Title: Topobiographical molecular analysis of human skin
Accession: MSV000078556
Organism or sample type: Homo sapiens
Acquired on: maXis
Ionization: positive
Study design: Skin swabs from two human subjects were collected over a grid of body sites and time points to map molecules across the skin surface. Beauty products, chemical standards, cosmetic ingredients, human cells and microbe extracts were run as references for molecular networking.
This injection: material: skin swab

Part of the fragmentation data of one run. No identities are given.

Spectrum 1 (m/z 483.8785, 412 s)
-----
465.3796 = 100
283.1736 = 68
177.1111 = 32
466.3820 = 29
255.2321 = 28
461.2766 = 23
337.1714 = 22
467.3978 = 22
133.0847 = 22
221.1435 = 22
384.2340 = 21
377.3302 = 19
467.3899 = 18
395.2233 = 17
481.3225 = 17
472.8257 = 16
480.7876 = 16
274.1735 = 13
318.6964 = 13
393.7545 = 13
461.7635 = 13
204.0084 = 13
227.2355 = 13
254.1448 = 13
263.1272 = 13
392.7522 = 13
395.7439 = 13
454.3427 = 13
111.1015 = 12
172.9463 = 12
365.1453 = 12
400.2211 = 12
452.7803 = 12
461.8361 = 12
333.2765 = 12
399.3029 = 12
-----

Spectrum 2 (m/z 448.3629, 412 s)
-----
439.8250 = 100
442.3015 = 75
440.3271 = 54
442.8036 = 29
348.7242 = 24
133.0845 = 17
440.8280 = 16
431.3088 = 16
443.3064 = 15
351.2021 = 15
177.1107 = 13
340.2072 = 13
431.8119 = 8
349.2214 = 7
315.2852 = 6
441.3310 = 6
445.3424 = 5
232.1280 = 5
420.2736 = 5
340.7068 = 4
243.1512 = 4
210.1196 = 4
333.1904 = 4
377.2162 = 3
432.2978 = 3
271.2592 = 3
355.2902 = 3
227.2041 = 3
428.7875 = 3
-----

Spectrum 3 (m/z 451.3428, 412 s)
-----
442.3024 = 100
442.8027 = 43
440.3254 = 35
351.2010 = 31
439.8237 = 30
440.8233 = 23
133.0858 = 23
448.8400 = 22
443.3021 = 16
177.1134 = 16
449.3356 = 15
340.2057 = 14
448.3320 = 13
362.2183 = 10
348.7230 = 10
254.1418 = 9
309.1855 = 8
102.0662 = 8
317.7069 = 8
221.1369 = 8
349.2176 = 8
431.3115 = 8
124.0803 = 8
188.1057 = 8
265.1605 = 7
343.2653 = 7
367.2531 = 7
276.1552 = 7
371.2165 = 7
232.1279 = 7
243.1507 = 7
323.2306 = 7
351.7063 = 6
289.1651 = 6
431.8041 = 6
441.3239 = 6
-----

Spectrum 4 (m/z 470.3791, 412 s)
-----
461.8362 = 100
462.3358 = 74
464.3121 = 49
464.8108 = 25
370.7381 = 22
373.2182 = 21
465.3184 = 19
468.3912 = 14
133.0855 = 13
406.2055 = 13
227.1984 = 12
243.1507 = 11
467.2722 = 10
362.2282 = 10
277.1046 = 9
296.1978 = 9
462.8419 = 9
317.2110 = 8
466.8787 = 8
467.7905 = 8
232.1257 = 8
376.1455 = 8
136.9211 = 8
147.1174 = 8
190.9543 = 8
221.1333 = 8
463.2429 = 8
145.0844 = 7
254.1461 = 7
290.1622 = 7
343.7710 = 7
422.3303 = 7
453.8234 = 7
463.3442 = 7
-----

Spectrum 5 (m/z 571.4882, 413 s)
-----
553.4316 = 100
554.4344 = 41
371.2250 = 38
315.2861 = 16
177.1086 = 14
221.1362 = 13
372.2295 = 11
133.0871 = 10
271.2629 = 10
183.2092 = 8
283.1707 = 8
265.1665 = 7
555.4368 = 7
327.2007 = 6
227.1978 = 6
131.0672 = 6
127.1479 = 5
353.2206 = 5
309.1889 = 5
310.2846 = 5
316.2907 = 5
309.2774 = 4
465.3812 = 4
556.6313 = 3
113.1339 = 3
151.1477 = 3
402.1406 = 3
503.3087 = 3
175.1079 = 3
181.1876 = 3
184.2152 = 3
223.1547 = 3
268.2289 = 3
275.1752 = 3
287.1458 = 3
305.1574 = 3
-----

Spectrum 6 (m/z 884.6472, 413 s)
-----
880.6438 = 100
881.6505 = 72
873.5217 = 58
882.0435 = 50
309.2867 = 45
463.2600 = 45
874.5587 = 43
283.2583 = 36
882.6369 = 35
883.0516 = 33
882.5543 = 32
195.1198 = 31
641.6429 = 30
367.9506 = 28
550.7321 = 28
643.8708 = 28
785.7129 = 28
109.0615 = 26
110.1042 = 26
580.1303 = 25
858.4958 = 25
133.0916 = 24
546.3364 = 24
202.1103 = 23
261.1797 = 23
381.3535 = 23
451.2333 = 23
530.3393 = 23
811.4893 = 23
851.5314 = 23
131.0672 = 22
134.0866 = 22
185.1284 = 22
229.1577 = 22
364.2948 = 22
608.9921 = 22
-----

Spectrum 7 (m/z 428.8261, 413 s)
-----
420.2896 = 100
418.3117 = 77
420.7896 = 67
417.8105 = 58
329.1897 = 30
418.8130 = 28
426.3225 = 27
421.2942 = 26
329.6888 = 19
318.1964 = 16
133.0856 = 15
409.2986 = 15
426.8264 = 15
243.1513 = 13
326.7088 = 12
271.2645 = 11
177.1126 = 10
340.7125 = 10
427.2643 = 9
283.1755 = 9
217.1074 = 8
265.1649 = 8
276.1524 = 8
330.1894 = 8
340.2090 = 8
183.2074 = 8
210.1178 = 8
409.7985 = 8
221.1401 = 8
413.2765 = 7
188.1062 = 7
318.2389 = 7
318.6971 = 7
-----

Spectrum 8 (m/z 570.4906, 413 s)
-----
553.4310 = 100
371.2260 = 40
554.4328 = 34
372.2309 = 16
315.2896 = 13
283.1727 = 12
177.1134 = 12
309.2755 = 11
133.0850 = 11
555.4394 = 10
221.1365 = 9
265.1620 = 8
183.2075 = 7
406.2538 = 6
227.2019 = 5
316.2968 = 5
223.1494 = 5
309.1936 = 5
271.2626 = 4
537.0084 = 4
310.1918 = 4
458.1607 = 4
135.1177 = 3
155.0715 = 3
417.2063 = 3
568.4341 = 3
245.8788 = 3
103.0367 = 3
161.1082 = 3
209.1607 = 3
568.3535 = 3
145.0151 = 3
181.1945 = 3
252.1281 = 3
256.1756 = 3
309.0109 = 3
-----

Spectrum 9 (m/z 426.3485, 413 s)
-----
420.2886 = 100
417.8106 = 92
418.3096 = 85
420.7923 = 41
418.8127 = 21
232.1237 = 21
326.7072 = 19
329.1852 = 19
309.2761 = 17
318.1969 = 17
221.1392 = 15
309.1926 = 14
377.2146 = 14
329.6844 = 13
409.2989 = 13
188.0954 = 11
318.6867 = 10
419.3033 = 10
334.2537 = 10
420.3339 = 10
113.1352 = 10
240.1206 = 10
383.1750 = 10
239.2495 = 9
274.1731 = 9
406.7628 = 9
411.3065 = 9
175.0917 = 9
198.0216 = 9
241.1476 = 9
271.2745 = 9
323.2308 = 9
342.7692 = 9
407.2722 = 9
-----

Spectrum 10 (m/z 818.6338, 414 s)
-----
255.2318 = 100
256.2340 = 30
133.0842 = 17
177.1100 = 17
283.2626 = 16
387.3110 = 14
816.0199 = 13
388.3037 = 12
801.5613 = 12
501.2523 = 11
269.1307 = 10
353.2164 = 10
766.1036 = 10
109.1010 = 10
284.2618 = 10
315.2878 = 10
551.3438 = 9
327.2133 = 9
502.2569 = 9
796.9996 = 9
315.0619 = 8
397.2335 = 8
749.8690 = 8
802.5598 = 8
604.7070 = 8
639.4393 = 8
208.1383 = 8
299.2540 = 8
433.2795 = 8
544.7996 = 8
637.4249 = 8
707.0952 = 8
709.7516 = 8
759.0980 = 8
118.0772 = 7
163.1105 = 7
-----

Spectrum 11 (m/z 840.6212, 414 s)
-----
309.2778 = 100
501.2441 = 74
836.6183 = 63
837.6240 = 53
838.4840 = 51
283.2623 = 49
838.5552 = 47
111.0492 = 46
310.2902 = 46
311.2552 = 38
327.7538 = 37
503.4116 = 35
837.5253 = 35
838.1367 = 35
251.0843 = 34
395.2334 = 34
463.2389 = 34
642.4795 = 34
657.3738 = 34
265.1677 = 32
284.1654 = 32
642.9230 = 32
111.0786 = 31
832.0281 = 31
184.1128 = 29
262.1189 = 29
375.2286 = 29
468.1470 = 29
523.0938 = 29
707.6028 = 29
818.5959 = 29
831.0205 = 29
157.1183 = 28
335.7967 = 28
348.2645 = 28
558.3308 = 28
-----

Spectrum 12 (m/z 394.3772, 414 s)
-----
195.1240 = 100
377.3259 = 41
133.0862 = 24
378.3319 = 11
196.1257 = 9
296.1878 = 8
151.0948 = 7
199.1274 = 7
177.1118 = 6
183.2122 = 6
155.1078 = 5
197.1302 = 5
114.9868 = 5
152.0928 = 5
146.0945 = 4
337.1389 = 4
113.1331 = 4
297.2460 = 4
303.1917 = 4
203.9717 = 4
273.1871 = 4
377.3731 = 4
177.1419 = 3
206.0726 = 3
333.2989 = 2
-----
